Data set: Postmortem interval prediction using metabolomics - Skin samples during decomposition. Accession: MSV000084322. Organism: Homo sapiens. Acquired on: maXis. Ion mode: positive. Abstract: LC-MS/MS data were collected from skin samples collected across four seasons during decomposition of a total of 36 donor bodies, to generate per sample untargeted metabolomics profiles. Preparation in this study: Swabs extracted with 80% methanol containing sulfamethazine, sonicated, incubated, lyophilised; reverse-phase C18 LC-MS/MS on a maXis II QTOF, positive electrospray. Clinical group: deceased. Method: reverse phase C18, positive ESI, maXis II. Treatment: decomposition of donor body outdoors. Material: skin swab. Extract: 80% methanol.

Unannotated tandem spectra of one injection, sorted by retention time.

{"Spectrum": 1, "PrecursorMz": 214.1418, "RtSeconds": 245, "peaks": [[82.0694, 3], [97.0977, 4], [105.0274, 3], [109.0954, 3], [125.0928, 4], [128.0706, 3], [133.1081, 3], [135.1186, 3], [136.0907, 3], [143.1033, 3], [153.0870, 8], [154.1200, 3], [168.1263, 5], [170.1171, 5], [171.1052, 3], [179.1019, 3], [189.0674, 3], [189.1104, 6], [195.1154, 3], [195.1359, 6], [196.1302, 85], [197.1242, 16], [214.1392, 100]]}

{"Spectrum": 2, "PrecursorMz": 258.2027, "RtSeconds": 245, "peaks": [[85.0818, 4], [105.0339, 9], [105.0560, 5], [106.0335, 6], [107.0711, 4], [113.0581, 7], [117.0886, 5], [118.0925, 5], [124.1114, 6], [135.0790, 5], [139.1085, 5], [149.1147, 6], [152.0992, 5], [160.9898, 6], [163.0755, 32], [164.0502, 9], [164.0775, 58], [165.0752, 5], [170.1155, 19], [173.0384, 5], [189.1119, 6], [195.1352, 11], [196.9876, 9], [197.0098, 14], [212.1946, 6], [215.0229, 16], [224.1690, 5], [239.1362, 6], [240.0709, 6], [240.1316, 37], [240.1940, 100], [241.1292, 6], [241.1513, 8], [241.1944, 23], [242.1228, 5], [258.2003, 66]]}

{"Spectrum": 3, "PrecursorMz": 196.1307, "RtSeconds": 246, "peaks": [[97.0627, 5], [101.0510, 6], [107.0811, 12], [109.1074, 5], [123.0785, 7], [123.1137, 5], [125.0910, 8], [133.0959, 13], [135.1257, 5], [136.1156, 7], [137.1300, 14], [144.0724, 4], [149.1314, 15], [150.1360, 10], [151.0783, 4], [159.0837, 6], [159.1133, 9], [168.1335, 11], [177.1097, 5], [178.1105, 9], [178.1542, 7], [179.0638, 9], [179.1356, 13], [180.2093, 3], [181.0698, 4], [196.1293, 100]]}

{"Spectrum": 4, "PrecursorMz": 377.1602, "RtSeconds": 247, "peaks": [[102.0974, 22], [105.0701, 26], [118.0475, 26], [125.0444, 25], [138.9023, 21], [153.0697, 29], [171.0972, 23], [173.1208, 25], [175.1100, 24], [175.1457, 33], [187.1156, 100], [188.1581, 22], [189.1078, 36], [190.1213, 27], [204.1320, 21], [212.1394, 26], [217.1217, 25], [225.1137, 23], [241.1217, 64], [241.1984, 27], [244.1501, 21], [259.1305, 33], [275.0853, 21], [277.2181, 43], [279.2088, 35], [304.1993, 21], [357.2482, 29], [358.2148, 21], [359.2141, 33], [359.2516, 30], [360.1859, 26], [360.2163, 31], [360.2447, 27], [361.0936, 24], [375.1884, 24], [375.2246, 50]]}

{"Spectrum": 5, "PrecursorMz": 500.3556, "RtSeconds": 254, "peaks": [[139.1133, 6], [142.1196, 11], [144.0899, 5], [148.0626, 4], [172.1262, 5], [184.1293, 6], [190.0581, 7], [190.1098, 4], [196.1255, 9], [197.1105, 4], [211.1210, 7], [214.1382, 8], [215.1398, 5], [216.1046, 5], [227.1297, 5], [261.1065, 65], [262.1182, 17], [263.1093, 4], [267.1672, 5], [293.2065, 10], [295.2088, 6], [298.2090, 5], [298.2367, 6], [300.2213, 5], [310.2397, 4], [314.2002, 4], [380.2402, 4], [446.3031, 5], [480.2959, 5], [481.2999, 5], [482.3344, 14], [497.2933, 4], [497.3641, 4], [498.2798, 8], [498.3394, 33], [500.3543, 100]]}

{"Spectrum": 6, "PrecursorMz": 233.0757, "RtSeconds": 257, "peaks": [[97.0945, 2], [133.1020, 4], [162.0955, 3], [162.1175, 5], [179.0888, 5], [190.0609, 3], [191.0663, 3], [199.1331, 5], [215.1371, 3], [217.1415, 6], [231.0761, 3], [231.0943, 3], [233.0736, 100]]}

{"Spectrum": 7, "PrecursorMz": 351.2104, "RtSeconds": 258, "peaks": [[98.0590, 2], [105.0683, 2], [120.0779, 1], [125.0921, 1], [135.0792, 1], [151.0954, 1], [161.0887, 1], [165.0915, 1], [179.0686, 1], [181.0984, 1], [183.0756, 1], [185.1658, 1], [191.0894, 1], [209.1521, 2], [215.0975, 1], [219.1248, 1], [219.1504, 1], [235.1304, 2], [253.1302, 1], [269.1079, 1], [277.2188, 2], [279.1838, 1], [286.1687, 2], [294.2166, 1], [303.1341, 1], [304.1749, 1], [307.2330, 1], [313.2376, 1], [315.2012, 2], [331.2251, 1], [333.2059, 1], [335.2585, 2], [336.1915, 1], [349.1974, 19], [349.2510, 2], [351.2114, 100]]}

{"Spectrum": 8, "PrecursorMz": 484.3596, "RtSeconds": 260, "peaks": [[109.0972, 6], [167.1088, 4], [170.1127, 5], [172.1272, 13], [173.1214, 6], [189.1149, 5], [261.1062, 5], [265.2154, 5], [278.2503, 5], [280.2282, 7], [293.2070, 5], [295.2050, 9], [295.2195, 8], [296.2175, 7], [297.1671, 5], [298.2167, 8], [298.2345, 9], [299.2335, 6], [309.2059, 5], [310.2380, 6], [312.2607, 5], [317.1976, 5], [384.2816, 4], [385.1921, 5], [405.2411, 5], [448.2443, 5], [466.2045, 5], [466.3004, 6], [467.3620, 5], [481.3106, 4], [481.3530, 8], [482.2078, 5], [482.2691, 12], [482.3494, 32], [482.4193, 4], [484.3555, 100]]}

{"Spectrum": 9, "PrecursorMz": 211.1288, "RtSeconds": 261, "peaks": [[93.0680, 3], [95.0434, 10], [95.0876, 9], [97.0648, 4], [101.0076, 3], [105.0102, 8], [105.0332, 66], [105.0673, 10], [107.0846, 5], [109.0444, 5], [109.0634, 5], [111.0837, 14], [129.0615, 6], [139.1159, 6], [147.0803, 6], [147.1132, 9], [148.1061, 5], [149.0585, 59], [149.0911, 7], [149.1307, 8], [150.0435, 12], [150.0659, 3], [158.1087, 5], [165.1158, 7], [167.0996, 4], [173.9840, 6], [176.0925, 4], [177.1180, 5], [178.9995, 4], [182.0890, 4], [192.1385, 4], [193.1148, 38], [194.1197, 6], [195.0832, 5], [195.1365, 7], [211.1298, 100]]}

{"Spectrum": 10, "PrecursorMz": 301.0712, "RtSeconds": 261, "peaks": [[109.1000, 37], [113.0412, 32], [130.0518, 25], [135.0642, 32], [157.0533, 31], [161.0947, 36], [169.0559, 29], [182.1021, 26], [186.0828, 31], [188.0961, 34], [197.1511, 28], [205.1978, 29], [206.1251, 26], [213.0317, 26], [215.0746, 30], [239.0795, 30], [239.1134, 39], [240.1966, 37], [247.1698, 31], [249.1924, 28], [255.0220, 28], [255.0635, 100], [256.0606, 32], [263.1848, 39], [265.1638, 30], [265.1874, 37], [267.1847, 50], [282.1386, 28], [282.2415, 34], [283.0477, 50], [283.1344, 57], [284.2029, 28], [299.1858, 37], [299.2224, 29], [299.2414, 28], [299.3421, 34]]}

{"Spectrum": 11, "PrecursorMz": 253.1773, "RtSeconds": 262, "peaks": [[91.0560, 6], [93.0701, 10], [95.0744, 4], [97.0653, 4], [97.1010, 5], [114.0893, 5], [115.0712, 9], [117.0659, 4], [121.0972, 5], [125.0651, 4], [148.0066, 4], [149.0884, 3], [151.0755, 3], [159.1114, 4], [163.0762, 4], [164.1014, 5], [167.0863, 3], [179.1394, 4], [183.0966, 3], [188.9704, 3], [189.1552, 3], [191.1419, 4], [192.0797, 3], [192.1275, 4], [194.1600, 4], [196.1376, 6], [197.1466, 5], [213.0936, 5], [226.1610, 4], [235.1748, 6], [235.2005, 3], [236.1632, 4], [239.0634, 4], [249.0450, 5], [251.1891, 4], [253.1764, 100]]}

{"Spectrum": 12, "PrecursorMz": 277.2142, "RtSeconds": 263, "peaks": [[93.0646, 6], [95.0841, 8], [101.0560, 4], [107.0855, 7], [109.0986, 6], [111.0789, 4], [121.0822, 5], [121.1029, 6], [122.0849, 4], [123.0582, 4], [133.0987, 4], [137.1294, 4], [142.0764, 3], [147.1115, 5], [149.0940, 5], [149.1152, 4], [151.0469, 5], [159.1179, 4], [161.0996, 3], [162.1362, 4], [171.1115, 5], [189.0914, 4], [191.0857, 5], [193.1112, 3], [195.1394, 5], [204.1447, 5], [207.1268, 6], [213.1593, 4], [221.1473, 7], [222.1499, 4], [231.1655, 5], [231.2124, 6], [235.0940, 4], [240.1908, 3], [259.1848, 6], [277.2120, 100]]}
